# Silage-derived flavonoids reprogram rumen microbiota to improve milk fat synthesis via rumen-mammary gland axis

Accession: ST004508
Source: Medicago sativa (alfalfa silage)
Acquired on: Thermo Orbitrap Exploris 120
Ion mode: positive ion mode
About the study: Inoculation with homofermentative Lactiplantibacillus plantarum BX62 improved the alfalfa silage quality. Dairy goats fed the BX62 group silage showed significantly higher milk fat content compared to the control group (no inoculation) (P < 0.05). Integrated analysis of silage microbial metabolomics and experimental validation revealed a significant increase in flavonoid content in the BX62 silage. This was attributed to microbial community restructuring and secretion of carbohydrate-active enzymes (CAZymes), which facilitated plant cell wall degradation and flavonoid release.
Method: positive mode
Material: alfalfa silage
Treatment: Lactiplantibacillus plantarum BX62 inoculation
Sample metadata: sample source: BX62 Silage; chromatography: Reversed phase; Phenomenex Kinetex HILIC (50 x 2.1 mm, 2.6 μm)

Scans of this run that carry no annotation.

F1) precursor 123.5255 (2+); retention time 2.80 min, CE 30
m/e|abundance
79.0543|490
81.0699|402
82.0138|451
89.0148|372
95.0856|272
98.0201|999
100.0244|568
101.0084|238
107.0252|161
112.0176|622
119.0186|236
121.0229|683
142.0350|203
177.0224|518

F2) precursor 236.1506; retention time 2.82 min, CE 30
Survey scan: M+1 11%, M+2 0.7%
m/e|abundance
136.0618|750
137.0666|17
236.1506|999

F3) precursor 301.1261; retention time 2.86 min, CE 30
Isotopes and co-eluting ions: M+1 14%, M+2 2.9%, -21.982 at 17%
m/e|abundance
86.0965|6
144.0811|9
167.0702|6
215.0899|7
255.1146|8
256.1906|11
301.1257|999

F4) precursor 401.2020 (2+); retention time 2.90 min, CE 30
m/e|abundance
84.0807|661
116.0706|357
130.0652|253
159.0918|294
213.1236|999
214.1269|204
235.1317|170
253.0386|166
295.1435|162
304.1330|200
339.2029|247
403.2010|509
589.2802|445
590.2845|158

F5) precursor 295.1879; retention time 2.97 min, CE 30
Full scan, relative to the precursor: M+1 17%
m/e|abundance
59.0492|9
152.0568|11
225.1459|7
277.1400|6
277.1779|10
295.1880|999

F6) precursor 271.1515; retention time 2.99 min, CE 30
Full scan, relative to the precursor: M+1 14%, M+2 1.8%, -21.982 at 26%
m/e|abundance
136.0617|7
152.0565|12
255.0654|13
271.1517|999

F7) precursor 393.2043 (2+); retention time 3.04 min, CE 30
m/e|abundance
84.0808|166
116.0707|217
130.0654|161
132.0843|999
136.0620|374
159.0925|154
213.1235|494
273.1487|134
288.1379|380
376.2021|100
387.2065|539
388.2107|94
545.2914|104
573.2874|240

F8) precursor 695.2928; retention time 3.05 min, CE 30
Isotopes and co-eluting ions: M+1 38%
m/e|abundance
366.1211|180
398.1475|250
399.1550|999
400.1595|117
473.1578|93
474.1659|108
505.1843|229
506.1912|152
538.2183|677
539.2242|216
556.2289|158
613.2294|67
645.2559|157
663.2662|116

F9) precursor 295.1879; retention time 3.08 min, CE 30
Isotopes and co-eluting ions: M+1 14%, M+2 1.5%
m/e|abundance
72.0810|8
86.0964|8
107.0493|7
111.0417|7
130.0652|13
137.0591|8
146.0603|7
277.1412|7
295.1885|999

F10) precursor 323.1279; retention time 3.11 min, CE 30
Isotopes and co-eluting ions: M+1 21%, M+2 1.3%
m/e|abundance
136.0517|185
147.0441|482
151.0754|725
160.0520|115
161.0597|137
175.0754|855
176.0832|950
185.0598|286
274.0989|122
277.1230|158
291.1013|138
292.1095|659
305.1169|341
323.1248|999

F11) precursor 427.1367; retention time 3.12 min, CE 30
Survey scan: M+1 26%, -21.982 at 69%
m/e|abundance
177.0547|63
217.0471|43
232.0706|999
233.0758|97
427.1331|550

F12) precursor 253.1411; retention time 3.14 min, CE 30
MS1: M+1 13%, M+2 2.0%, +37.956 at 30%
m/e|abundance
81.0700|7
93.0699|6
95.0856|7
109.1014|6
120.0808|8
205.1194|7
206.0811|7
223.1193|8
235.0907|11
235.1301|18
235.1696|8
253.1410|999
